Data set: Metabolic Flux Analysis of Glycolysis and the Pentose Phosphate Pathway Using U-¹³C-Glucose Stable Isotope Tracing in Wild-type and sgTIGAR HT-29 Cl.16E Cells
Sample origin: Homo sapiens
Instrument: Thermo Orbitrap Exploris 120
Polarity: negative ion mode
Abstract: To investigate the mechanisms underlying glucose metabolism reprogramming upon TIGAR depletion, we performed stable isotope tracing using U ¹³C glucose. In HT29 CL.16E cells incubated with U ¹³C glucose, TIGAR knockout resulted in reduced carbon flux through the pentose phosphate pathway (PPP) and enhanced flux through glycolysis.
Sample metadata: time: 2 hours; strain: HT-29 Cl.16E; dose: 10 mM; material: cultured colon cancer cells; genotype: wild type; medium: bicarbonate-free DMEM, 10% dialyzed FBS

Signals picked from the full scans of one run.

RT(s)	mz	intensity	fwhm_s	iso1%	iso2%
126	116.929	3.0e5	5	-	-
126	168.989	3.9e5	6	-	-
127	223.020	3.0e5	29	-	-
128	217.003	1.0e6	22	-	-
128	85.004	3.6e5	1	-	-
130	492.084	2.8e5	3	-	-
130	130.051	3.7e5	2	-	-
130	112.052	4.1e5	15	5	-
131	148.049	4.3e5	1	-	-
131	157.062	2.1e5	4	-	-
131	144.067	1.7e5	4	-	-
131	143.046	1.1e6	2	-	-
132	306.083	4.2e5	6	14	-
132	148.049	7.2e5	1	7	-
132	620.197	5.2e5	4	31	9
132	85.004	4.3e5	7	-	-
132	411.141	2.5e5	5	-	-
132	222.030	6.4e5	6	11	53
132	168.989	4.3e5	17	-	-
132	221.113	3.0e5	5	-	-
132	322.061	2.8e5	6	21	-
132	280.013	2.0e5	5	-	-
132	120.032	1.9e5	8	-	-
133	515.139	7.2e5	5	-	-
133	538.194	5.9e5	3	-	-
133	367.106	4.3e5	4	23	8
133	702.200	3.8e5	4	32	8
133	203.087	3.4e5	4	-	-
133	807.257	2.0e5	3	58	-
133	165.069	1.9e5	4	-	-
133	143.046	1.8e6	3	6	3
133	72.009	9.4e5	4	-	-
133	433.136	9.2e5	5	28	-
133	115.040	5.2e5	2	-	-
133	493.144	1.9e5	5	40	-
133	116.929	4.2e5	5	-	-
133	597.142	3.7e5	6	31	-
133	103.040	2.6e5	5	-	-
134	160.936	3.0e5	17	-	-
134	516.142	1.9e5	5	-	-
134	410.081	3.9e5	8	-	-
134	328.078	2.9e5	8	20	-
136	120.032	1.8e5	1	-	-
136	165.075	1.0e6	4	-	-
136	212.090	4.8e5	1	-	-
136	305.023	2.2e5	4	-	-
136	223.020	1.9e5	4	-	-
138	317.148	6.9e5	5	18	-
138	293.175	1.8e5	6	-	-
138	215.065	1.6e6	2	-	-
138	188.046	3.4e5	2	-	-
139	244.985	1.7e5	6	-	-
139	243.062	4.6e5	3	13	-
139	116.929	4.6e5	1	-	-
139	376.096	3.8e5	8	-	-
139	209.155	5.7e5	7	-	-
139	208.065	5.0e5	6	9	-
139	600.247	3.5e5	4	-	-
140	70.030	3.3e5	5	-	-
140	160.007	2.7e5	6	-	-
140	682.250	2.0e5	5	34	-
140	447.170	8.2e5	5	18	-
140	518.244	5.4e5	4	20	-
140	436.240	5.0e5	4	24	-
140	203.087	3.6e5	4	-	-
140	299.138	3.3e5	4	17	-
140	377.123	1.9e5	4	16	38
140	307.047	1.8e5	5	16	-
140	365.167	9.1e5	4	18	-
140	202.079	8.5e5	5	15	-
140	188.046	5.5e5	4	-	-
140	288.077	4.1e5	6	17	-
140	112.052	3.9e5	14	-	-
140	378.120	3.4e5	4	14	-
140	425.176	2.7e5	4	-	-
140	359.150	2.6e5	4	-	-
140	190.043	1.8e5	5	-	-
140	441.153	1.8e5	5	21	-
141	116.929	5.5e5	6	-	-
141	529.173	4.6e5	5	-	-
141	343.172	4.2e5	4	16	15
141	253.145	3.6e5	6	-	-
141	201.071	1.8e5	4	-	-
141	272.099	5.4e5	6	-	-
141	265.148	2.0e5	6	-	-
141	507.179	1.8e5	5	21	-
141	294.094	2.9e5	7	-	-
141	611.176	1.9e5	6	-	-
142	89.024	2.9e5	21	-	-
142	114.056	2.9e5	4	-	-
142	458.100	3.2e5	8	-	-
143	85.004	4.7e5	9	-	-
143	119.947	2.4e5	10	-	-
144	178.051	2.4e5	4	-	-
144	143.991	4.3e5	5	-	-
144	305.023	2.9e5	5	-	-
144	387.026	1.9e5	5	13	-
145	223.020	2.0e5	7	-	-
146	214.016	7.4e5	1	-	-
146	85.004	4.3e5	2	-	-
146	181.051	2.0e5	6	11	-
146	143.991	3.1e5	1	-	-
146	318.001	2.3e5	5	-	-
147	216.990	1.9e6	2	-	-
147	214.016	9.7e5	1	8	-
147	189.971	2.9e5	2	-	-
147	235.998	1.9e5	5	-	-
147	134.895	1.8e5	5	-	-
147	287.014	1.2e6	6	-	-
147	168.025	2.2e5	2	-	-
147	85.004	3.8e5	2	-	-
148	189.971	3.2e5	2	6	-
149	188.046	2.5e5	1	-	-
149	367.092	1.8e5	4	-	-
150	116.929	3.8e5	3	-	-
150	189.971	3.7e5	4	-	-
150	130.084	2.3e5	2	-	-
150	201.088	2.0e5	3	-	-
150	166.018	7.5e5	5	-	-
150	85.004	4.2e5	4	-	-
150	168.025	3.3e5	4	-	-
150	285.089	1.7e6	4	12	-
150	376.097	1.8e5	8	-	-
151	188.046	3.3e5	5	-	-
151	112.052	3.2e5	2	-	-
151	299.138	2.2e5	3	-	-
151	365.167	3.7e5	4	18	-
151	134.008	2.7e5	6	-	-
151	312.038	2.4e5	3	-	-
151	119.947	3.0e5	12	-	-
151	114.031	1.8e5	3	-	-
152	157.037	8.7e5	3	5	-
152	215.065	7.1e5	6	10	-
152	164.072	7.0e5	5	-	-
152	209.155	5.4e5	6	-	-
152	343.172	2.3e5	4	-	-
152	141.017	1.7e6	2	-	-
152	116.929	4.9e5	4	-	-
152	272.099	4.2e5	5	15	-
152	447.170	3.1e5	4	-	-
152	288.077	2.5e5	6	-	-
152	133.016	2.3e5	2	-	-
152	310.113	2.1e5	3	-	-
152	520.167	1.8e5	6	33	-
152	202.079	7.9e5	5	-	-
152	111.020	4.2e5	5	-	-
152	112.052	3.9e5	8	-	-
152	168.989	3.7e5	7	-	-
152	438.162	2.7e5	4	27	-
152	293.176	2.0e5	6	-	-
152	74.025	1.8e5	4	-	-
153	356.159	8.0e5	3	21	-
153	358.084	4.6e5	4	17	-
153	142.066	1.8e5	4	-	-
153	429.154	4.7e5	4	24	-
153	159.093	4.5e5	4	16	-
153	288.060	7.4e5	4	13	-
153	116.051	4.5e5	4	14	-
153	120.032	1.9e5	21	-	-
154	225.065	6.2e5	5	20	-
154	261.041	4.0e5	4	12	38
154	130.091	2.9e5	4	-	-
154	389.071	1.9e5	4	-	-
154	285.085	8.3e5	4	18	-
154	134.895	2.4e5	9	-	-
154	160.936	1.9e5	6	-	-
154	307.068	4.3e5	4	-	-
155	116.929	4.6e5	2	-	-
155	85.004	3.5e5	1	-	-
156	145.053	1.4e6	1	-	-
156	217.003	1.1e6	23	-	-
156	125.036	3.5e5	1	-	-
156	164.072	5.0e5	1	-	-
156	126.905	1.8e5	3	-	-
156	127.042	1.8e5	2	-	-
157	116.929	5.6e5	6	-	-
157	164.072	5.1e5	8	-	-
157	87.056	3.4e5	2	-	-
157	125.036	6.5e5	1	-	-
158	147.060	2.4e5	2	-	-
158	272.055	2.1e5	5	-	-
158	115.051	1.3e6	2	-	-
158	87.056	5.0e5	1	-	-
158	168.989	3.6e5	9	-	-
158	299.084	2.7e5	5	-	-
158	320.098	2.6e5	4	-	-
158	72.993	2.0e5	5	-	-
158	117.058	5.2e5	2	-	-
158	127.042	3.4e5	2	-	-
158	318.055	2.0e5	4	-	-
159	315.081	4.9e5	4	-	-
159	236.088	3.6e5	5	-	-
159	143.991	3.4e5	8	-	-
159	237.091	2.6e5	5	-	-
159	236.971	1.8e5	16	-	-
159	125.036	9.1e5	3	9	-
159	101.036	4.6e5	4	10	-
159	88.060	2.8e5	4	-	-
159	97.041	2.6e5	4	-	-
159	300.087	2.4e5	5	-	-
